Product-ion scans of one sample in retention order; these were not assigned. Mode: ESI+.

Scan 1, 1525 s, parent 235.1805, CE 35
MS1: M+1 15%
ms2 = [
    (86.052,100),
    (87.064,6)
]

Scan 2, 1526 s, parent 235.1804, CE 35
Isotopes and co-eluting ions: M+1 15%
ms2 = [
    (86.042,100),
    (87.142,5)
]

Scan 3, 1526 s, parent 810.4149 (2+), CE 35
ms2 = [
    (736.368,100),
    (737.089,92),
    (680.044,80),
    (802.059,42),
    (1164.410,32),
    (788.091,27),
    (666.089,21),
    (1165.437,19),
    (681.047,19),
    (722.623,18),
    (1065.403,13),
    (1221.503,12),
    (801.430,11),
    (1222.509,11),
    (738.096,10),
    (1166.589,9),
    (793.115,9),
    (789.019,8)
]

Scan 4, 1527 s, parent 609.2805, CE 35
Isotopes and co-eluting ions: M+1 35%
ms2 = [
    (449.224,100),
    (398.254,87),
    (397.375,62),
    (448.255,53),
    (578.286,38),
    (195.093,15),
    (366.255,14),
    (437.253,12),
    (436.210,9),
    (369.258,9),
    (365.232,7),
    (236.148,7),
    (196.109,6),
    (593.253,5),
    (368.231,5),
    (592.106,4),
    (237.163,4),
    (174.123,3)
]

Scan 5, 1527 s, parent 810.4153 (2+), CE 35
ms2 = [
    (736.528,100),
    (680.048,48),
    (1164.423,20),
    (737.496,17),
    (722.590,14),
    (666.012,13),
    (681.079,13),
    (801.749,11),
    (1165.414,10),
    (787.818,9),
    (788.603,9),
    (1065.464,9),
    (793.306,6),
    (1222.415,5),
    (1221.433,5),
    (994.329,5),
    (1166.530,5),
    (1066.473,4)
]

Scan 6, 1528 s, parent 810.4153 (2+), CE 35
ms2 = [
    (737.067,100),
    (736.338,80),
    (680.480,42),
    (802.018,41),
    (679.788,40),
    (1164.373,29),
    (788.062,21),
    (666.022,20),
    (722.618,19),
    (1165.452,18),
    (1065.425,13),
    (1221.519,12),
    (1066.395,9),
    (801.413,9),
    (793.604,7),
    (994.405,7),
    (727.950,6),
    (1166.445,6)
]

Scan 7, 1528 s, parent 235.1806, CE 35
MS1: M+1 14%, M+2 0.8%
ms2 = [
    (86.040,100),
    (87.135,6)
]

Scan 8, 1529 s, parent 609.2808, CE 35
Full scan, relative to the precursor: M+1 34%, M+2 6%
ms2 = [
    (449.252,100),
    (398.270,100),
    (448.242,76),
    (397.225,62),
    (578.302,29),
    (195.009,17),
    (366.245,14),
    (437.285,13),
    (436.239,12),
    (365.238,9),
    (577.502,9),
    (236.165,8),
    (368.375,8),
    (369.200,7),
    (196.126,5),
    (592.249,5),
    (593.105,4),
    (435.205,4)
]

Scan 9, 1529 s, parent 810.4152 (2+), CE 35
ms2 = [
    (736.575,100),
    (680.020,51),
    (737.519,20),
    (801.710,15),
    (1164.523,15),
    (666.040,14),
    (788.056,14),
    (722.620,13),
    (1165.451,10),
    (680.851,9),
    (1065.424,8),
    (793.581,7),
    (1221.506,6),
    (1222.491,5),
    (1066.463,5),
    (1166.465,4),
    (727.622,4),
    (994.365,4)
]

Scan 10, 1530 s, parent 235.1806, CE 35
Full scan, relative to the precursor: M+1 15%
ms2 = [
    (86.066,100),
    (87.142,5)
]

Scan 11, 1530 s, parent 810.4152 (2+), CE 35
ms2 = [
    (736.590,100),
    (679.842,29),
    (801.782,28),
    (680.550,25),
    (737.515,21),
    (1164.459,19),
    (1165.502,12),
    (788.503,12),
    (722.540,11),
    (1221.491,8),
    (1065.419,8),
    (787.791,7),
    (802.536,7),
    (793.636,6),
    (665.845,6),
    (666.529,6),
    (1166.446,5),
    (1222.465,5)
]

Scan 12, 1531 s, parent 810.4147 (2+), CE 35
ms2 = [
    (736.543,100),
    (680.517,29),
    (679.787,26),
    (737.524,21),
    (1164.443,18),
    (801.747,14),
    (722.589,12),
    (1165.471,10),
    (788.528,10),
    (787.805,8),
    (665.818,8),
    (666.564,8),
    (1065.375,7),
    (793.540,6),
    (1221.445,6),
    (1066.482,6),
    (1222.617,5),
    (994.375,4)
]

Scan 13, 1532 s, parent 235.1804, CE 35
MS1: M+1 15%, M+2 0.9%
ms2 = [
    (86.062,100),
    (87.124,6)
]

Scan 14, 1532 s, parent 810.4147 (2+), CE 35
ms2 = [
    (736.588,100),
    (680.076,51),
    (801.801,27),
    (1164.424,17),
    (788.039,15),
    (737.533,15),
    (1165.489,12),
    (666.081,12),
    (681.014,10),
    (722.326,8),
    (1065.327,8),
    (723.185,7),
    (1221.503,7),
    (802.561,6),
    (1066.391,6),
    (793.158,5),
    (1222.464,5),
    (793.983,4)
]

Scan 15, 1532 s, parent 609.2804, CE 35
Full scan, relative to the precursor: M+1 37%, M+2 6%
ms2 = [
    (449.212,100),
    (398.236,99),
    (448.242,58),
    (397.226,54),
    (578.319,38),
    (195.059,15),
    (366.239,15),
    (437.258,12),
    (369.290,11),
    (436.370,10),
    (236.152,9),
    (365.236,8),
    (196.170,7),
    (368.236,6),
    (592.255,5),
    (577.501,5),
    (435.383,4),
    (593.256,3)
]

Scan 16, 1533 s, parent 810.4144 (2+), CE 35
ms2 = [
    (736.604,100),
    (679.790,28),
    (680.459,26),
    (1164.428,19),
    (737.568,17),
    (666.100,15),
    (1165.476,14),
    (801.996,13),
    (788.068,12),
    (723.086,9),
    (1221.645,7),
    (722.330,7),
    (1065.439,7),
    (793.572,7),
    (681.435,5),
    (1222.571,4),
    (1066.414,4),
    (1166.534,4)
]

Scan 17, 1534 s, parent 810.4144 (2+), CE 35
ms2 = [
    (736.602,100),
    (801.875,30),
    (680.594,30),
    (679.754,25),
    (1164.422,17),
    (737.593,15),
    (788.110,15),
    (666.114,11),
    (1165.490,10),
    (722.701,10),
    (1065.456,8),
    (1221.448,6),
    (789.043,6),
    (793.621,6),
    (1222.490,5),
    (994.383,4),
    (667.051,4),
    (1066.409,4)
]

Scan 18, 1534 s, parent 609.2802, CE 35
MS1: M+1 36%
ms2 = [
    (398.242,100),
    (449.230,89),
    (448.256,78),
    (397.181,61),
    (578.280,32),
    (195.053,16),
    (366.236,13),
    (437.185,13),
    (369.271,11),
    (436.267,11),
    (368.226,8),
    (365.167,7),
    (236.163,7),
    (196.169,6),
    (577.186,6),
    (592.287,4),
    (593.247,4),
    (435.402,3)
]

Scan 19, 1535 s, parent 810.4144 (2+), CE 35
ms2 = [
    (736.519,100),
    (680.016,46),
    (1164.443,20),
    (737.518,18),
    (801.726,14),
    (666.048,13),
    (722.612,12),
    (681.051,12),
    (787.758,10),
    (1165.491,9),
    (1065.417,8),
    (788.436,7),
    (1221.478,7),
    (793.712,6),
    (1222.446,6),
    (1166.455,4),
    (1066.457,4),
    (994.259,3)
]

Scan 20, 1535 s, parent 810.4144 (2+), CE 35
ms2 = [
    (736.595,100),
    (680.034,44),
    (801.993,27),
    (737.636,19),
    (1164.416,18),
    (788.059,12),
    (1165.497,12),
    (681.077,11),
    (666.088,11),
    (1221.455,8),
    (1065.416,8),
    (722.338,7),
    (723.124,7),
    (801.362,5),
    (793.171,5),
    (994.489,5),
    (1222.496,5),
    (1066.402,4)
]

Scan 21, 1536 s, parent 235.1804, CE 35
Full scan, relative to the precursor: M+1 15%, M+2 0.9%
ms2 = [
    (86.029,100),
    (87.046,6)
]

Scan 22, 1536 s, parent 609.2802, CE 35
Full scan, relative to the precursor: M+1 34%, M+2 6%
ms2 = [
    (398.245,100),
    (449.264,96),
    (397.257,57),
    (448.223,57),
    (578.267,32),
    (195.004,18),
    (366.262,15),
    (437.166,15),
    (436.136,10),
    (369.315,10),
    (368.247,9),
    (577.509,8),
    (236.138,8),
    (196.146,7),
    (365.156,6),
    (592.308,6),
    (237.179,4),
    (174.156,4)
]

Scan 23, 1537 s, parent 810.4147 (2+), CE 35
ms2 = [
    (737.070,100),
    (736.326,85),
    (680.045,73),
    (1164.491,26),
    (801.925,23),
    (666.240,22),
    (722.607,18),
    (1165.445,17),
    (788.513,16),
    (680.907,14),
    (1221.456,14),
    (787.797,13),
    (1065.416,12),
    (793.305,7),
    (1222.558,7),
    (727.759,7),
    (1166.459,7),
    (1066.460,6)
]

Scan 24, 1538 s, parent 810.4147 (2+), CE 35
ms2 = [
    (736.571,100),
    (680.103,49),
    (801.906,29),
    (737.599,25),
    (1164.481,19),
    (722.661,13),
    (788.653,12),
    (1165.496,12),
    (681.178,10),
    (787.813,8),
    (1221.496,8),
    (666.517,7),
    (1065.390,7),
    (665.825,6),
    (793.530,6),
    (1222.584,5),
    (1066.412,4),
    (994.408,4)
]

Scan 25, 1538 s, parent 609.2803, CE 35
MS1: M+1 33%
ms2 = [
    (398.237,100),
    (449.260,100),
    (448.222,65),
    (397.216,60),
    (578.332,34),
    (195.073,16),
    (366.231,12),
    (437.210,12),
    (365.244,9),
    (436.202,8),
    (236.167,8),
    (369.196,8),
    (368.193,8),
    (577.357,7),
    (196.121,7),
    (592.397,5),
    (237.286,4),
    (435.414,4)
]

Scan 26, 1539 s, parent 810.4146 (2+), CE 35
ms2 = [
    (736.581,100),
    (680.492,28),
    (679.806,28),
    (1164.472,20),
    (737.625,18),
    (801.858,17),
    (788.077,16),
    (666.089,14),
    (722.678,13),
    (1165.463,11),
    (1065.506,8),
    (793.733,7),
    (1221.561,7),
    (1066.589,5),
    (1222.524,5),
    (1166.484,5),
    (994.379,5),
    (666.994,4)
]

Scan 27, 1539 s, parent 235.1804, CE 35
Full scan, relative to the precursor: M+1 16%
ms2 = [
    (86.039,100),
    (87.050,6)
]

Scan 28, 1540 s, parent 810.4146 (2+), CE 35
ms2 = [
    (736.619,100),
    (680.060,46),
    (737.556,24),
    (801.816,23),
    (1164.424,18),
    (722.703,12),
    (1165.484,12),
    (787.914,10),
    (681.066,10),
    (788.615,8),
    (1065.366,8),
    (665.880,8),
    (1221.457,7),
    (802.530,7),
    (666.565,7),
    (1066.401,4),
    (1222.576,4),
    (1166.522,4)
]

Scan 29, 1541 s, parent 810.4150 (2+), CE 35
ms2 = [
    (736.574,100),
    (679.828,32),
    (680.541,25),
    (737.528,22),
    (1164.419,19),
    (1165.508,12),
    (802.026,12),
    (787.834,10),
    (788.600,10),
    (666.497,10),
    (1065.346,9),
    (1221.507,8),
    (723.122,7),
    (722.360,7),
    (665.804,7),
    (793.251,7),
    (1066.419,5),
    (1222.527,5)
]

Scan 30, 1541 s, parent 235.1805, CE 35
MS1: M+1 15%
ms2 = [
    (86.070,100),
    (87.107,6)
]

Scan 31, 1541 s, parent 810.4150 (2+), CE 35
ms2 = [
    (737.083,100),
    (736.264,93),
    (680.074,75),
    (801.954,46),
    (1164.452,30),
    (788.110,23),
    (722.532,17),
    (1165.481,16),
    (1065.359,12),
    (665.847,11),
    (1221.468,11),
    (681.055,11),
    (666.559,10),
    (1166.548,8),
    (1222.534,7),
    (789.098,7),
    (994.281,7),
    (1066.415,6)
]

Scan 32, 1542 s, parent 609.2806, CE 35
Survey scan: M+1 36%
ms2 = [
    (398.228,100),
    (449.151,97),
    (397.193,55),
    (448.149,51),
    (578.272,35),
    (195.054,16),
    (366.216,14),
    (436.264,11),
    (437.163,10),
    (369.233,8),
    (236.135,7),
    (368.168,7),
    (365.182,6),
    (196.169,6),
    (577.279,5),
    (592.259,4),
    (593.243,4),
    (237.242,4)
]

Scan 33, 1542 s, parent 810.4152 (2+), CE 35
ms2 = [
    (736.547,100),
    (680.015,52),
    (1164.444,22),
    (737.517,20),
    (801.677,15),
    (666.040,15),
    (1165.468,14),
    (681.018,11),
    (787.803,11),
    (788.603,10),
    (1221.347,8),
    (722.383,7),
    (723.029,7),
    (1065.365,6),
    (793.160,6),
    (1222.448,5),
    (994.454,5),
    (727.871,5)
]

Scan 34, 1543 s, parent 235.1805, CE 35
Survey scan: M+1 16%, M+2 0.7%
ms2 = [
    (86.038,100),
    (87.056,6)
]

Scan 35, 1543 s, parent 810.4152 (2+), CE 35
ms2 = [
    (737.011,100),
    (736.296,96),
    (802.049,47),
    (679.825,46),
    (680.473,45),
    (788.279,38),
    (1164.359,33),
    (722.622,25),
    (1165.432,21),
    (1221.537,17),
    (665.812,13),
    (666.579,13),
    (1065.413,12),
    (793.543,11),
    (737.943,9),
    (1066.376,9),
    (1166.524,8),
    (801.411,8)
]

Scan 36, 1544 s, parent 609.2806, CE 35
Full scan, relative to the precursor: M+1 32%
ms2 = [
    (449.178,100),
    (398.322,98),
    (448.238,68),
    (397.246,63),
    (578.304,38),
    (195.054,17),
    (366.250,13),
    (436.205,11),
    (437.243,10),
    (369.217,10),
    (368.242,9),
    (365.195,8),
    (236.115,7),
    (577.230,7),
    (196.090,7),
    (592.266,5),
    (435.228,4),
    (561.223,3)
]

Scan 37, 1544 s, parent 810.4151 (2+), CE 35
ms2 = [
    (736.345,100),
    (680.082,94),
    (737.050,92),
    (1164.502,35),
    (788.046,26),
    (666.072,22),
    (801.771,21),
    (1165.518,20),
    (1065.424,15),
    (1221.457,14),
    (723.059,14),
    (681.113,13),
    (722.392,13),
    (737.945,10),
    (793.641,9),
    (1222.480,9),
    (1066.449,7),
    (1166.451,7)
]

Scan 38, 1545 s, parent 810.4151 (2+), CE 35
ms2 = [
    (736.609,100),
    (680.518,28),
    (679.817,26),
    (802.095,25),
    (1164.455,18),
    (737.586,16),
    (788.124,14),
    (1165.438,13),
    (722.688,11),
    (1221.513,8),
    (1065.440,7),
    (665.891,7),
    (666.553,7),
    (789.069,5),
    (793.700,5),
    (994.396,5),
    (801.429,4),
    (1066.495,4)
]

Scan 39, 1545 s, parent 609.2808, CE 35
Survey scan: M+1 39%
ms2 = [
    (398.220,100),
    (449.220,99),
    (448.203,62),
    (397.266,58),
    (578.402,28),
    (195.056,16),
    (437.279,12),
    (366.261,12),
    (577.660,11),
    (436.297,10),
    (369.207,9),
    (368.237,9),
    (236.104,8),
    (365.175,6),
    (592.265,5),
    (196.160,5),
    (435.178,4),
    (237.181,4)
]

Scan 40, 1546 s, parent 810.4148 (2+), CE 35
ms2 = [
    (736.304,100),
    (736.910,86),
    (680.031,85),
    (737.590,32),
    (1164.415,32),
    (802.109,22),
    (1165.487,22),
    (681.008,18),
    (787.919,17),
    (788.587,17),
    (665.804,16),
    (1065.377,15),
    (1221.458,13),
    (793.157,12),
    (722.335,12),
    (666.590,12),
    (1222.496,9),
    (722.954,9)
]

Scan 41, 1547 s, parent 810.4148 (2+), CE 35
ms2 = [
    (737.072,100),
    (736.303,77),
    (801.891,49),
    (680.471,40),
    (679.818,35),
    (1164.453,27),
    (788.031,20),
    (666.109,18),
    (1165.482,16),
    (722.606,15),
    (1221.538,13),
    (1065.306,9),
    (789.059,8),
    (1066.370,8),
    (1222.610,7),
    (994.425,6),
    (1166.487,6),
    (793.218,6)
]

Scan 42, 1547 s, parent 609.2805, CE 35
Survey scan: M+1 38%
ms2 = [
    (398.312,100),
    (449.222,95),
    (397.167,57),
    (448.216,52),
    (578.253,35),
    (195.067,14),
    (437.248,14),
    (366.261,12),
    (369.251,10),
    (236.116,8),
    (436.175,8),
    (365.193,7),
    (368.176,7),
    (196.176,6),
    (435.245,4),
    (592.240,4),
    (593.268,4),
    (224.086,3)
]

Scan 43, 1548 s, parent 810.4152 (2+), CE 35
ms2 = [
    (736.556,100),
    (679.998,54),
    (737.526,20),
    (1164.483,19),
    (788.037,16),
    (722.639,15),
    (666.051,13),
    (1165.482,13),
    (681.058,13),
    (801.699,12),
    (1221.496,9),
    (1065.467,8),
    (793.196,6),
    (1222.527,5),
    (667.090,5),
    (789.048,4),
    (994.370,4),
    (1066.379,4)
]

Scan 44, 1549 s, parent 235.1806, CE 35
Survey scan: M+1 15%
ms2 = [
    (86.051,100),
    (87.149,6)
]

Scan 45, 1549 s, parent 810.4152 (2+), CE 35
ms2 = [
    (736.571,100),
    (680.044,50),
    (802.138,26),
    (737.531,24),
    (1164.470,21),
    (788.033,16),
    (1165.499,13),
    (722.645,12),
    (666.064,11),
    (1221.488,9),
    (680.908,9),
    (1065.362,9),
    (1222.508,7),
    (801.414,6),
    (793.063,5),
    (994.403,4),
    (1066.405,4),
    (789.000,4)
]

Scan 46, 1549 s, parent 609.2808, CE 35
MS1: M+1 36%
ms2 = [
    (398.208,100),
    (449.188,100),
    (397.267,69),
    (448.247,65),
    (578.305,34),
    (195.047,16),
    (366.212,14),
    (436.369,13),
    (369.244,12),
    (437.325,10),
    (577.451,9),
    (365.199,7),
    (368.226,7),
    (236.160,7),
    (196.158,5),
    (592.305,5),
    (593.328,4),
    (237.213,4)
]

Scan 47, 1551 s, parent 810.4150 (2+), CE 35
ms2 = [
    (736.570,100),
    (680.042,49),
    (801.792,25),
    (737.513,24),
    (1164.451,19),
    (788.061,16),
    (666.120,13),
    (681.067,12),
    (1165.454,12),
    (722.627,11),
    (1065.404,8),
    (1221.542,8),
    (802.553,6),
    (793.080,6),
    (1066.475,5),
    (1222.632,5),
    (994.456,5),
    (1166.573,4)
]

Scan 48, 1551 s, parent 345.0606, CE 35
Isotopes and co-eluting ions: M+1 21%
ms2 = [
    (313.078,100),
    (330.026,64),
    (314.116,12),
    (331.070,4)
]

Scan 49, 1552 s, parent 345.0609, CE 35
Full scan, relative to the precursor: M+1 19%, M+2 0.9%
ms2 = [
    (313.074,100),
    (330.063,69),
    (314.076,27),
    (331.146,12)
]

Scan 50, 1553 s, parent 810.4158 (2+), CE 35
ms2 = [
    (736.681,100),
    (680.120,54),
    (801.840,33),
    (802.530,30),
    (737.555,20),
    (1165.507,18),
    (1164.462,17),
    (680.990,14),
    (788.600,14),
    (666.540,12),
    (723.090,12),
    (1222.547,8),
    (1066.450,8),
    (665.890,8),
    (1221.478,7),
    (1065.328,6),
    (787.926,6),
    (793.621,5)
]

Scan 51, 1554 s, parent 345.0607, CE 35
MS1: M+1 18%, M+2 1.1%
ms2 = [
    (313.058,100),
    (330.053,65),
    (314.077,25),
    (330.997,12)
]

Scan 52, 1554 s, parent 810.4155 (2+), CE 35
ms2 = [
    (737.043,100),
    (736.311,90),
    (679.849,49),
    (680.559,43),
    (1164.416,29),
    (801.852,27),
    (1165.423,19),
    (723.124,16),
    (788.481,16),
    (787.851,15),
    (666.615,13),
    (1065.502,12),
    (722.318,12),
    (665.837,12),
    (1221.481,12),
    (793.216,10),
    (1222.430,9),
    (727.789,8)
]

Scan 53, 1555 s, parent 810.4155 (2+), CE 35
ms2 = [
    (736.669,100),
    (680.462,45),
    (801.863,33),
    (802.488,25),
    (679.792,20),
    (737.437,20),
    (1165.458,17),
    (1164.386,14),
    (788.239,14),
    (723.045,12),
    (666.538,12),
    (1065.450,8),
    (1221.511,7),
    (1222.472,7),
    (1066.407,7),
    (665.845,6),
    (788.954,5),
    (1166.478,5)
]

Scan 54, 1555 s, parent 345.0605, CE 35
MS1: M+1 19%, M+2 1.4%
ms2 = [
    (313.058,100),
    (330.079,66),
    (314.105,25),
    (331.154,11)
]

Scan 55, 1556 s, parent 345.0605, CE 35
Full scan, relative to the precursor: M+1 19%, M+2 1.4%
ms2 = [
    (313.236,100),
    (330.121,60),
    (314.135,31),
    (331.084,18),
    (315.125,2)
]

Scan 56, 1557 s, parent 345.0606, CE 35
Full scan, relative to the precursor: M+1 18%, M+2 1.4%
ms2 = [
    (313.047,100),
    (330.045,63),
    (314.054,27),
    (331.047,11)
]

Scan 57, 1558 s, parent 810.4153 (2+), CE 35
ms2 = [
    (736.532,100),
    (680.578,34),
    (679.812,27),
    (1164.375,19),
    (737.503,19),
    (788.039,15),
    (1165.432,13),
    (801.907,10),
    (1221.511,9),
    (723.038,8),
    (1065.431,8),
    (666.554,8),
    (665.810,7),
    (793.734,7),
    (722.306,6),
    (728.130,5),
    (1066.376,5),
    (1166.473,5)
]

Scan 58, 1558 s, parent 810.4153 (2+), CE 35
ms2 = [
    (737.058,100),
    (680.153,54),
    (802.204,50),
    (736.344,29),
    (1165.440,21),
    (788.475,19),
    (680.928,19),
    (666.178,16),
    (1164.435,14),
    (722.765,14),
    (1222.489,11),
    (1066.419,9),
    (1065.454,8),
    (1221.574,7),
    (1166.509,7),
    (803.034,6),
    (801.549,6),
    (723.576,5)
]

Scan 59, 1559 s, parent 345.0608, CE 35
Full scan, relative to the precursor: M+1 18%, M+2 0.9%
ms2 = [
    (313.072,100),
    (330.042,63),
    (314.107,26),
    (331.064,11)
]

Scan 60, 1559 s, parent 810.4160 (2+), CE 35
ms2 = [
    (736.393,100),
    (737.182,88),
    (680.030,80),
    (1164.450,30),
    (666.073,20),
    (801.744,20),
    (681.065,18),
    (1165.468,18),
    (723.036,16),
    (788.709,15),
    (787.849,15),
    (1221.514,13),
    (1065.426,12),
    (722.366,10),
    (793.269,9),
    (1222.539,8),
    (1066.474,8),
    (1166.447,6)
]

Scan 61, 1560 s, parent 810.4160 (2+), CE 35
ms2 = [
    (736.739,100),
    (680.186,56),
    (802.182,56),
    (737.497,27),
    (1165.442,17),
    (666.237,16),
    (788.445,16),
    (1164.530,16),
    (723.081,15),
    (681.010,15),
    (1222.575,11),
    (1066.445,8),
    (802.998,7),
    (793.972,7),
    (1065.432,7),
    (1221.484,5),
    (1166.458,5),
    (722.396,5)
]

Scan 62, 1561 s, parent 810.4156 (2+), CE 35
ms2 = [
    (736.536,100),
    (680.024,46),
    (737.524,20),
    (1164.479,19),
    (722.653,13),
    (1165.437,13),
    (801.651,12),
    (681.058,11),
    (666.652,8),
    (787.770,8),
    (665.819,8),
    (1221.436,7),
    (1065.409,7),
    (788.390,7),
    (1222.435,6),
    (793.103,6),
    (994.332,4),
    (1166.506,4)
]

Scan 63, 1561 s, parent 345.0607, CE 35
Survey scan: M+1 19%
ms2 = [
    (313.022,100),
    (330.075,65),
    (314.049,27),
    (331.135,10)
]

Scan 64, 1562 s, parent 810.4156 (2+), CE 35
ms2 = [
    (736.887,100),
    (680.154,52),
    (801.828,32),
    (802.506,24),
    (1165.513,16),
    (1164.467,16),
    (736.249,14),
    (666.148,13),
    (788.572,13),
    (722.828,12),
    (681.041,9),
    (1065.413,7),
    (1221.438,6),
    (1222.531,6),
    (1066.448,6),
    (787.776,6),
    (793.123,4),
    (1166.459,4)
]

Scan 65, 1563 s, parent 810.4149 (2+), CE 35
ms2 = [
    (736.598,100),
    (680.074,49),
    (1164.465,19),
    (788.111,16),
    (737.643,15),
    (801.808,14),
    (1165.470,12),
    (665.850,8),
    (722.368,8),
    (1221.452,8),
    (681.121,7),
    (723.125,7),
    (666.586,7),
    (727.897,6),
    (1222.460,6),
    (793.073,5),
    (1065.489,5),
    (1066.446,4)
]

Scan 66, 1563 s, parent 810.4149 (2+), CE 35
ms2 = [
    (736.576,100),
    (680.495,29),
    (802.032,28),
    (679.816,26),
    (737.581,26),
    (1164.443,19),
    (722.672,12),
    (788.525,12),
    (1165.494,11),
    (787.817,9),
    (1065.411,9),
    (666.653,8),
    (665.819,7),
    (793.578,7),
    (1221.547,7),
    (1222.601,6),
    (1166.452,5),
    (801.409,4)
]

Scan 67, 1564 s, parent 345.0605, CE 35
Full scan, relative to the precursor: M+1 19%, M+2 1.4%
ms2 = [
    (313.102,100),
    (330.037,64),
    (314.091,12),
    (331.107,4)
]

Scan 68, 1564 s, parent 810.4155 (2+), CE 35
ms2 = [
    (736.325,100),
    (737.108,85),
    (680.468,49),
    (679.769,44),
    (788.112,34),
    (1164.463,30),
    (666.042,26),
    (1165.433,22),
    (722.575,21),
    (801.769,20),
    (1065.479,13),
    (1221.451,13),
    (793.478,12),
    (1222.545,11),
    (727.736,7),
    (1066.580,6),
    (723.655,5),
    (666.899,5)
]

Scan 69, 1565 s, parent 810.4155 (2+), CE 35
ms2 = [
    (736.550,100),
    (680.546,27),
    (679.771,25),
    (801.746,24),
    (737.539,20),
    (1164.456,17),
    (722.634,12),
    (1165.524,11),
    (1065.400,9),
    (788.515,9),
    (802.452,7),
    (665.823,7),
    (1221.549,6),
    (787.766,6),
    (666.493,6),
    (1222.490,5),
    (994.421,5),
    (793.120,5)
]

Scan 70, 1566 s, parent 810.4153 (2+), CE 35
ms2 = [
    (737.070,100),
    (736.297,93),
    (679.835,55),
    (680.534,43),
    (788.166,33),
    (1164.431,32),
    (722.615,25),
    (801.983,21),
    (1165.489,18),
    (1221.492,15),
    (665.826,13),
    (1065.421,12),
    (666.561,12),
    (1222.492,10),
    (793.628,10),
    (1066.434,9),
    (1166.537,7),
    (994.318,6)
]

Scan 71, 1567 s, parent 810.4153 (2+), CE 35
ms2 = [
    (736.567,100),
    (802.047,32),
    (680.538,29),
    (679.771,26),
    (737.625,21),
    (1164.400,18),
    (722.654,16),
    (1165.512,13),
    (788.573,10),
    (787.908,10),
    (665.945,9),
    (1065.414,9),
    (1221.530,7),
    (793.263,6),
    (994.414,5),
    (666.666,5),
    (801.426,5),
    (1222.506,5)
]

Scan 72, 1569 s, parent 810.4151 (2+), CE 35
ms2 = [
    (736.620,100),
    (680.509,28),
    (801.921,27),
    (679.805,21),
    (1164.452,18),
    (737.583,17),
    (722.623,11),
    (1165.500,11),
    (788.525,10),
    (787.810,8),
    (1065.467,7),
    (1222.510,7),
    (1221.471,6),
    (665.807,6),
    (666.503,5),
    (793.628,5),
    (1066.477,5),
    (681.578,4)
]

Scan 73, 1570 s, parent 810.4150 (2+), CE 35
ms2 = [
    (736.557,100),
    (679.746,30),
    (680.473,28),
    (737.499,19),
    (1164.402,17),
    (666.053,13),
    (722.611,13),
    (1165.475,12),
    (802.083,10),
    (1065.472,10),
    (787.757,10),
    (1221.551,8),
    (788.619,8),
    (793.087,6),
    (1222.490,6),
    (801.290,5),
    (1166.406,5),
    (994.474,4)
]

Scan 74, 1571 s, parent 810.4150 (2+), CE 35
ms2 = [
    (736.583,100),
    (680.032,50),
    (801.721,22),
    (737.521,21),
    (1164.422,19),
    (788.038,15),
    (681.081,13),
    (1165.488,13),
    (722.616,11),
    (665.886,9),
    (1065.450,8),
    (802.544,8),
    (666.566,8),
    (1221.470,7),
    (793.092,6),
    (1066.497,5),
    (1166.453,5),
    (1222.553,5)
]

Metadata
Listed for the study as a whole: Jatropha curcas, blank sample
Mass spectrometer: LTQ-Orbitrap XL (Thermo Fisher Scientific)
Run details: isolate: KDRI2022_SE15_JC0004; tissue: fruit; dev stage: stage 4
Study: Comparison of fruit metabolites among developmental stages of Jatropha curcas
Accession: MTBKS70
